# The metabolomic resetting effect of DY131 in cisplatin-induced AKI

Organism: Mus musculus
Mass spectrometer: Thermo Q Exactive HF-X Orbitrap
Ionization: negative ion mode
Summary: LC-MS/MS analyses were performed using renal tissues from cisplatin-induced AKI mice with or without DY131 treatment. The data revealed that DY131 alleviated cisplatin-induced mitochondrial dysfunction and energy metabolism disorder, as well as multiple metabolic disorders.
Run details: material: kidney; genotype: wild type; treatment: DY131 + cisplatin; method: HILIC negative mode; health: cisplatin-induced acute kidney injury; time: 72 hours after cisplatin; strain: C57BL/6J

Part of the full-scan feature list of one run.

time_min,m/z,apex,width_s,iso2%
7.95,145.013,4.2e5,4,-
7.95,176.935,3.3e5,10,-
7.96,276.951,1.1e6,5,-
7.96,629.135,5.0e5,4,-
7.96,146.045,3.9e5,5,-
7.98,136.963,1.7e6,5,-
7.98,322.044,4.1e5,5,-
7.99,426.022,3.7e5,6,-
8.02,242.990,3.3e5,4,-
8.04,166.974,3.4e5,4,-
8.05,275.088,9.4e5,4,-
8.05,362.051,5.5e5,6,-
8.05,237.988,2.9e5,6,-
8.07,154.974,1.0e7,6,1
8.07,140.011,7.6e6,6,-
8.07,310.956,3.6e6,6,2
8.07,78.958,3.2e6,9,-
8.07,117.018,7.5e5,5,-
8.09,254.900,3.0e5,6,-
8.12,252.942,6.8e5,13,-
8.29,242.079,1.5e6,7,2
8.29,168.042,1.1e6,7,-
8.35,579.028,9.6e5,4,-
8.37,136.963,1.6e6,5,-
8.38,292.947,2.0e6,5,-
8.40,273.001,3.8e5,5,-
8.49,234.941,5.8e5,7,-
8.68,174.987,5.9e5,29,-
8.83,288.949,2.8e5,52,-
8.83,173.103,2.8e5,9,-
8.95,88.987,1.8e6,37,-
8.95,145.097,3.9e5,7,-
9.19,174.946,4.5e5,74,-
9.34,89.023,1.6e6,61,-
9.59,191.019,7.5e5,56,-
9.92,116.927,4.6e5,66,-
9.93,194.905,1.2e6,70,-
10.00,172.957,6.2e5,48,-
10.05,208.934,3.0e5,38,-
10.99,146.965,6.3e5,38,-
